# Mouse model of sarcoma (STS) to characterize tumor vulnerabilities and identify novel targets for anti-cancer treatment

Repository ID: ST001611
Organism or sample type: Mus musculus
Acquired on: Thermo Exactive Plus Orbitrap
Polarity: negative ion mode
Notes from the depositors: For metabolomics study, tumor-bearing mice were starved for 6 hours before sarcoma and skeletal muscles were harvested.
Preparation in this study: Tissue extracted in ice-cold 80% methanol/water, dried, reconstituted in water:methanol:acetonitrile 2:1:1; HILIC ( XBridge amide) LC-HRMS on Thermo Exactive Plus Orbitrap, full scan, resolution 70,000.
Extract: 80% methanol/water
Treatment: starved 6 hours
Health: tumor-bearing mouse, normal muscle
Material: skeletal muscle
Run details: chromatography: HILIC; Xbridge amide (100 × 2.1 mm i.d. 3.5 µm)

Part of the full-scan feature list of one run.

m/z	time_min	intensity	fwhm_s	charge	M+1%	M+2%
73.029	4.25	8.1e5	23	-	-	-
134.047	4.25	6.0e5	29	1	6	-
171.139	4.27	5.6e5	16	-	-	-
89.024	4.29	4.5e6	15	-	-	-
151.026	4.29	4.0e6	15	1	6	-
157.037	4.36	5.2e6	5	-	-	-
157.037	4.47	7.1e6	12	1	5	1
864.581	4.47	1.4e6	35	1	50	-
114.031	4.47	1.0e6	16	1	3	-
245.078	4.47	5.3e5	20	1	10	-
97.004	4.47	4.9e5	16	1	3	-
73.029	4.61	6.3e5	24	-	-	-
89.024	4.66	2.8e6	7	-	-	-
89.025	4.70	2.3e6	6	-	-	-
141.017	4.75	5.2e5	57	-	-	-
840.582	5.01	1.0e6	34	1	53	-
226.083	5.01	3.7e5	26	1	10	-
141.017	5.04	7.1e5	17	-	-	-
141.017	5.15	7.7e5	7	-	-	-
141.017	5.25	7.3e5	6	-	-	-
89.024	5.27	1.9e6	16	-	-	-
267.073	5.32	4.4e6	27	-	-	-
141.017	5.32	7.5e5	7	-	-	-
73.029	5.32	4.8e5	28	-	-	-
268.077	5.44	4.7e5	27	1	11	-
141.017	5.48	7.6e5	10	-	-	-
816.580	5.60	1.3e6	59	1	48	-
137.036	5.63	5.0e5	16	1	7	1
73.029	5.65	4.7e5	14	-	-	-
842.597	5.80	3.8e5	54	1	51	13
141.017	5.82	8.2e5	17	-	-	-
89.024	5.84	1.4e6	47	-	-	-
73.029	5.84	4.5e5	27	-	-	-
223.082	6.04	7.9e5	28	1	9	2
163.061	6.04	6.2e5	28	1	7	1
171.139	6.04	4.6e5	91	-	-	-
73.029	6.29	4.9e5	10	-	-	-
164.072	6.32	1.7e6	6	-	-	-
242.078	6.37	1.1e6	24	1	10	-
164.072	6.51	1.2e7	11	-	-	-
203.083	6.55	4.0e6	21	1	12	-
164.072	6.66	1.8e7	15	1	10	-
128.035	6.66	4.0e6	10	1	5	1
243.062	6.66	3.9e6	13	1	10	1
147.045	6.66	9.3e5	17	1	9	-
818.595	6.66	7.7e5	17	1	47	13
133.052	6.66	6.4e5	10	-	-	-
130.087	6.76	3.1e7	23	1	0	-
117.019	6.76	5.3e6	14	1	4	1
131.091	6.76	2.1e6	23	1	3	-
282.085	6.85	6.9e5	9	1	10	-
151.061	6.85	5.4e5	14	1	6	-
175.025	6.89	7.1e6	9	1	7	1
134.047	6.96	7.0e5	88	-	-	-
258.075	7.05	7.1e5	9	1	9	34
141.017	7.07	1.3e6	72	-	-	-
222.098	7.07	9.9e5	11	1	9	1
245.043	7.07	4.0e5	13	1	7	2
148.044	7.11	3.9e6	9	1	5	4
135.030	7.11	5.7e5	10	1	4	-
217.003	7.16	2.9e6	22	1	7	-
167.021	7.16	2.9e6	14	1	6	-
201.025	7.16	2.6e6	22	1	11	14
166.029	7.20	1.5e6	7	-	-	-
106.981	7.20	6.3e5	7	-	-	-
291.044	7.22	7.0e5	6	-	-	-
396.007	7.22	5.9e5	11	-	-	-
521.034	7.22	4.4e5	10	-	-	-
124.011	7.24	5.3e6	8	1	4	98
875.600	7.26	1.1e6	6	1	28	-
874.602	7.26	1.1e6	7	-	-	-
124.007	7.27	8.8e8	8	1	0	5
249.022	7.27	9.2e7	8	1	4	9
499.051	7.27	3.4e7	8	1	12	17
125.010	7.27	2.1e7	8	-	-	-
624.068	7.27	1.4e7	8	1	17	23
749.086	7.27	1.4e7	8	1	20	28
874.101	7.27	1.0e7	7	1	36	33
125.007	7.27	7.1e6	8	1	3	15
374.037	7.27	5.9e6	8	1	7	10
125.004	7.27	2.9e6	8	1	8	37
936.607	7.27	1.9e6	6	1	80	34
106.981	7.27	1.8e6	7	-	-	-
999.115	7.27	1.5e6	8	-	-	-
937.107	7.27	9.9e5	6	2	155	-
250.021	7.27	7.8e5	9	-	-	-
877.099	7.27	7.8e5	7	1	54	-
811.592	7.27	7.2e5	7	2	58	-
753.079	7.27	6.3e5	7	-	-	-
503.043	7.27	3.9e5	8	-	-	-
128.007	7.27	3.6e5	9	-	-	-
180.067	7.29	4.2e6	10	-	-	-
123.991	7.31	6.0e5	9	-	-	-
411.984	7.31	5.9e5	11	-	-	-
271.004	7.33	2.2e6	11	1	3	10
346.990	7.33	5.4e5	11	-	-	-
245.043	7.33	5.2e5	8	1	9	-
331.013	7.33	4.6e5	11	1	18	17
116.072	7.35	1.0e7	7	1	6	-
281.997	7.35	7.1e5	8	-	-	-
266.019	7.35	6.1e5	7	1	16	16
206.010	7.35	3.6e5	7	-	-	-
452.138	7.37	5.7e5	5	1	14	7
114.056	7.39	1.7e7	6	1	0	-
115.059	7.39	8.9e5	6	1	8	5
294.120	7.41	8.2e5	6	1	11	-
131.035	7.41	4.4e5	12	1	7	-
201.025	7.45	3.2e6	17	1	10	14
181.072	7.45	2.5e6	7	1	7	1
287.161	7.45	1.0e6	6	1	13	-
304.071	7.45	7.9e5	8	1	9	5
213.124	7.45	3.6e5	6	1	9	-
217.003	7.47	4.5e6	17	1	7	1
215.033	7.47	2.4e6	8	1	7	31
367.106	7.47	5.9e5	7	1	14	3
586.097	7.47	4.2e5	6	1	17	4
165.040	7.47	4.1e5	11	1	7	-
119.035	7.47	4.1e5	10	1	6	-
179.056	7.49	4.6e6	10	1	7	1
113.024	7.49	2.4e6	9	1	5	1
141.017	7.49	1.5e6	18	1	4	1
101.024	7.49	1.1e6	9	1	5	-
161.046	7.49	9.9e5	9	1	7	-
143.035	7.49	9.5e5	10	1	6	-
239.077	7.49	4.7e5	10	1	9	-
181.029	7.51	1.7e6	6	1	5	5
174.041	7.53	9.1e6	5	1	7	1
147.030	7.53	8.4e5	6	1	5	-
130.051	7.53	5.9e5	5	-	-	-
167.997	7.53	5.4e5	6	-	-	-
664.119	7.53	3.9e5	6	1	24	-
304.061	7.55	1.2e6	6	1	13	-
174.992	7.55	4.8e5	14	1	6	-
175.025	7.55	3.5e5	6	-	-	-
133.014	7.57	1.7e7	10	1	4	1
115.004	7.57	2.1e6	7	1	5	-
226.996	7.57	2.0e6	8	1	6	-
125.018	7.57	9.6e5	6	-	-	-
192.991	7.57	9.1e5	7	1	6	-
308.099	7.57	7.5e5	6	1	11	-
211.001	7.57	4.9e5	13	1	8	-
558.065	7.59	6.8e6	5	1	17	4
303.084	7.59	3.4e6	5	1	11	2
285.073	7.59	1.4e6	5	1	12	-
475.097	7.59	1.0e6	5	-	-	-
428.059	7.59	4.4e5	6	-	-	-
331.072	7.59	4.1e5	6	1	11	-
471.071	7.59	4.1e5	6	-	-	-
286.060	7.59	3.8e5	12	-	-	-
346.056	7.61	7.8e7	6	1	11	2
518.069	7.61	4.4e6	6	1	14	3
195.051	7.61	2.1e6	8	1	7	1
693.123	7.61	2.0e6	5	-	-	-
473.081	7.61	7.0e5	5	1	13	-
305.028	7.61	4.6e5	6	-	-	-
171.006	7.63	4.2e7	6	1	4	1
606.075	7.63	3.9e6	6	1	19	-
341.005	7.63	3.8e6	6	1	7	3
343.021	7.63	3.2e6	6	1	7	-
302.534	7.63	3.1e6	6	2	19	-
516.054	7.63	1.2e6	6	1	17	-
239.034	7.63	1.0e6	6	-	-	-
306.077	7.65	8.0e7	6	1	11	4
146.046	7.65	6.5e7	6	1	5	1
128.035	7.65	1.1e7	6	1	5	-
102.056	7.65	5.1e6	6	1	4	-
168.991	7.65	4.1e6	7	1	4	8
478.090	7.65	2.7e6	5	1	15	-
324.094	7.65	2.2e6	5	1	11	-
476.075	7.65	1.8e6	5	1	15	-
653.141	7.65	1.7e6	6	-	-	-
338.989	7.65	1.6e6	6	1	6	-
272.089	7.65	9.4e5	6	1	15	-
328.058	7.65	5.7e5	5	-	-	-
495.042	7.65	4.9e5	5	-	-	-
318.060	7.65	4.5e5	5	-	-	-
168.028	7.65	4.1e5	5	-	-	-
323.029	7.67	8.4e6	7	1	9	2
654.125	7.67	6.8e6	5	1	22	7
519.053	7.67	5.1e6	5	1	14	-
154.975	7.67	2.9e6	6	-	-	-
694.106	7.67	2.8e6	5	-	-	-
517.038	7.67	2.2e6	6	1	14	-
494.092	7.67	8.3e5	5	-	-	-
369.022	7.67	7.0e5	6	-	-	-
671.077	7.67	6.6e5	5	-	-	-
310.994	7.67	5.2e5	5	-	-	-
462.059	7.67	5.2e5	5	-	-	-
324.974	7.67	4.9e5	6	-	-	-
308.978	7.67	4.4e5	6	-	-	-
288.066	7.67	3.7e5	6	-	-	-
493.027	7.67	3.6e5	6	-	-	-
347.040	7.69	2.5e8	6	1	11	2
695.090	7.69	1.6e7	5	1	24	6
173.016	7.69	3.2e6	6	2	11	-
267.073	7.69	2.3e6	6	1	11	-
404.054	7.69	1.7e6	6	1	12	-
244.023	7.69	9.4e5	6	-	-	-
135.030	7.69	9.3e5	6	-	-	-
577.060	7.69	7.5e5	5	-	-	-
503.022	7.69	6.3e5	5	-	-	-
487.027	7.69	5.9e5	5	-	-	-
472.054	7.69	4.4e5	6	-	-	-
613.142	7.69	3.9e5	6	-	-	-
466.999	7.69	3.9e5	6	-	-	-
505.039	7.69	3.5e5	5	-	-	-
445.017	7.71	5.6e7	5	1	11	3
184.986	7.71	2.9e6	7	1	5	-
444.033	7.71	2.7e6	6	-	-	-
674.067	7.71	2.3e6	3	-	-	-
542.993	7.71	1.8e6	5	-	-	-
138.980	7.71	1.8e6	8	-	-	-
268.983	7.71	1.7e6	6	-	-	-
565.049	7.71	1.7e6	5	1	20	-
421.006	7.71	1.3e6	6	-	-	-
326.989	7.71	1.2e6	7	-	-	-
194.937	7.71	6.1e5	5	-	-	-
236.957	7.71	5.5e5	5	-	-	-
174.947	7.71	4.9e5	18	-	-	-
292.924	7.73	7.1e6	6	-	-	-
229.012	7.73	6.8e6	6	1	5	2
354.061	7.73	3.6e6	5	1	12	-
257.007	7.73	3.2e6	8	1	7	-
478.109	7.73	2.6e6	5	1	19	4
130.051	7.73	1.6e6	10	1	6	-
576.087	7.73	1.6e6	5	-	-	-
653.041	7.73	1.5e6	5	-	-	-
521.969	7.73	1.1e6	3	-	-	-
609.179	7.73	8.0e5	5	1	19	-
266.967	7.73	7.5e5	8	-	-	-
707.159	7.73	7.4e5	3	-	-	-
936.206	7.73	6.2e5	3	-	-	-
838.231	7.73	6.2e5	3	-	-	-
354.984	7.73	6.2e5	7	-	-	-
300.049	7.73	5.0e5	6	-	-	-
216.928	7.73	4.7e5	7	-	-	-
390.900	7.73	4.2e5	3	-	-	-
271.022	7.73	4.0e5	6	-	-	-
194.946	7.75	4.1e7	7	1	0	2
176.936	7.75	3.3e7	7	-	-	-
132.030	7.75	1.6e7	6	1	4	1
457.086	7.75	7.7e6	6	1	9	3
555.064	7.75	4.0e6	5	1	10	4
158.925	7.75	3.9e6	7	-	-	-
423.993	7.75	3.5e6	5	-	-	-
326.016	7.75	3.2e6	6	-	-	-
160.062	7.75	1.5e6	6	-	-	-
817.205	7.75	1.1e6	5	-	-	-
338.067	7.75	1.0e6	6	-	-	-
948.277	7.75	9.9e5	5	1	29	-
686.136	7.75	9.8e5	5	-	-	-
273.038	7.75	6.3e5	6	-	-	-
784.113	7.75	5.5e5	5	-	-	-
740.251	7.75	5.4e5	5	-	-	-
178.940	7.75	5.3e5	7	-	-	-
915.183	7.75	5.2e5	5	-	-	-
258.039	7.75	4.9e5	6	-	-	-
130.062	7.76	3.3e7	7	1	4	1
426.022	7.76	1.6e7	7	1	11	2
228.039	7.76	1.5e7	6	1	4	1
359.109	7.76	7.9e6	5	1	7	-
621.250	7.76	6.0e6	5	1	20	5
490.178	7.76	5.0e6	5	1	14	3
261.131	7.76	4.6e6	6	1	9	-
321.088	7.76	4.0e6	6	1	10	-
588.156	7.76	2.9e6	6	1	17	4
752.322	7.76	2.7e6	5	1	24	6
392.201	7.76	2.2e6	5	1	14	-
719.228	7.76	1.8e6	6	1	21	-
850.300	7.76	1.8e6	5	1	28	7
362.051	7.76	1.7e6	7	1	10	-
883.392	7.76	1.6e6	5	1	32	-
322.045	7.76	1.3e6	6	1	11	-
654.342	7.76	1.2e6	5	1	25	-
523.270	7.76	9.7e5	5	-	-	-
981.369	7.76	9.3e5	5	1	41	-
247.057	7.76	9.2e5	5	-	-	-
785.414	7.76	7.3e5	5	-	-	-
250.021	7.76	6.3e5	9	-	-	-
688.165	7.76	6.2e5	6	-	-	-
231.099	7.76	5.3e5	6	-	-	-
353.078	7.76	5.1e5	6	-	-	-
304.061	7.76	4.1e5	6	-	-	-
229.047	7.76	4.0e5	5	-	-	-
131.059	7.76	3.7e5	7	-	-	-
521.161	7.78	5.0e6	6	1	17	4
112.052	7.78	3.8e6	7	1	4	-
357.104	7.78	1.5e6	5	1	14	-
233.078	7.78	1.4e6	5	-	-	-
402.995	7.78	1.1e6	7	1	10	-
924.245	7.78	1.0e6	6	-	-	-
283.114	7.78	6.1e5	6	-	-	-
783.305	7.78	5.9e5	5	-	-	-
289.033	7.78	5.2e5	5	-	-	-
274.105	7.78	4.9e5	6	-	-	-
914.374	7.78	4.2e5	5	-	-	-
881.283	7.78	4.1e5	6	-	-	-
652.233	7.78	4.0e5	5	-	-	-
320.056	7.78	3.6e5	6	-	-	-
390.092	7.80	6.1e6	6	1	10	2
662.104	7.80	4.6e6	6	1	24	4
793.176	7.80	4.4e6	6	1	30	8
540.053	7.80	2.8e6	6	1	17	4
619.141	7.80	2.6e6	7	1	17	6
760.084	7.80	2.5e6	6	1	25	8
291.168	7.80	1.5e6	5	-	-	-
488.069	7.80	1.4e6	6	1	12	-
258.075	7.80	1.0e6	5	-	-	-
173.093	7.80	8.8e5	6	-	-	-
146.082	7.80	7.9e5	6	-	-	-
717.118	7.80	7.8e5	7	1	20	-
750.213	7.80	6.9e5	5	1	21	-
586.046	7.80	6.0e5	8	-	-	-
442.017	7.80	5.9e5	10	-	-	-
356.052	7.80	4.5e5	5	-	-	-
134.047	7.80	3.6e5	23	-	-	-
357.000	7.82	2.9e7	10	1	7	3
922.136	7.82	1.4e6	6	1	25	11
220.119	7.82	1.1e6	6	-	-	-
420.128	7.82	9.5e5	6	1	19	-
781.196	7.82	9.2e5	5	1	24	-
518.104	7.82	7.8e5	5	1	32	-
454.976	7.82	7.5e5	9	-	-	-
412.074	7.82	4.3e5	7	-	-	-
879.173	7.82	4.0e5	5	-	-	-
551.196	7.82	3.6e5	6	-	-	-
650.124	7.84	1.7e6	5	1	19	-
748.104	7.84	7.6e5	6	1	23	-
429.021	7.84	7.0e5	7	-	-	-
680.161	7.84	6.9e5	5	-	-	-
333.060	7.84	5.3e5	6	-	-	-
259.022	7.86	3.8e8	9	1	7	2
519.052	7.86	1.1e8	5	1	14	4
199.001	7.86	7.9e6	8	1	4	1
118.051	7.86	4.7e6	9	1	5	-
779.086	7.86	2.4e6	5	1	20	-
112.052	7.86	1.8e6	20	-	-	-
607.070	7.86	1.8e6	13	1	21	6
338.989	7.86	1.8e6	8	1	10	-
541.034	7.86	9.9e5	6	1	14	-
241.012	7.86	9.2e5	11	-	-	-
910.156	7.86	9.0e5	6	1	31	-
431.036	7.86	7.0e5	7	1	15	-
223.001	7.86	6.9e5	10	1	6	-
617.032	7.86	6.4e5	6	-	-	-
686.056	7.86	4.7e5	7	1	18	-
606.087	7.86	4.0e5	7	-	-	-
191.020	7.88	1.7e7	9	1	7	2
305.069	7.88	2.3e6	6	-	-	-
111.009	7.88	1.9e6	8	1	6	-
611.147	7.88	1.6e6	6	1	26	8
597.113	7.88	1.2e6	5	1	17	-
445.053	7.88	1.2e6	6	1	19	-
378.981	7.88	6.4e5	9	1	16	-
622.154	7.88	5.0e5	5	-	-	-
305.570	7.88	3.8e5	6	-	-	-
337.083	7.90	5.3e6	6	1	11	4
505.988	7.90	2.4e6	7	1	10	2
263.475	7.90	1.8e6	7	2	25	-
393.491	7.90	8.5e5	5	2	34	-
189.052	7.90	6.6e5	6	-	-	-
312.464	7.90	5.4e5	5	2	34	-
222.135	7.92	4.4e5	12	1	13	-
287.162	7.92	3.7e5	5	-	-	-
124.007	7.94	1.0e6	8	-	-	-
336.510	7.94	5.9e5	6	2	31	-
196.074	7.94	3.9e5	9	-	-	-
427.074	7.94	3.7e5	7	-	-	-
145.062	7.96	1.3e8	6	1	0	1
127.051	7.96	1.3e7	6	1	6	1
316.117	7.96	7.9e6	6	1	11	1
146.065	7.96	7.4e6	6	1	2	1
128.035	7.96	7.2e6	6	1	5	1
402.165	7.96	5.6e6	6	1	14	2
354.073	7.96	3.0e6	6	1	8	2
243.039	7.96	3.0e6	6	1	6	2
516.125	7.96	1.4e6	6	1	17	4
132.068	7.96	1.2e6	6	-	-	-
125.036	7.96	1.1e6	3	1	5	-
146.059	7.96	1.0e6	6	1	4	-
265.021	7.96	8.7e5	7	1	6	-
133.052	7.96	7.1e5	6	-	-	-
107.025	7.96	4.3e5	6	-	-	-
394.231	7.96	4.2e5	6	-	-	-
150.078	7.97	1.3e7	6	-	-	-
242.080	7.97	4.4e6	6	1	8	1
313.113	7.97	1.4e6	6	1	11	-
227.065	7.97	6.0e5	7	1	8	-
407.182	7.97	4.8e5	6	-	-	-
167.044	7.97	4.8e5	8	1	6	-
289.116	7.97	4.4e5	5	1	11	-
149.075	7.97	4.3e5	7	-	-	-
104.035	7.99	4.8e6	5	1	4	-
124.007	7.99	1.0e6	24	-	-	-
361.139	7.99	6.5e5	5	1	13	-
272.086	7.99	4.0e5	6	1	11	-
286.081	7.99	3.9e5	6	-	-	-
214.049	8.03	1.1e7	6	1	6	1
140.012	8.03	5.5e6	13	-	-	-
131.046	8.03	3.7e6	8	1	5	-
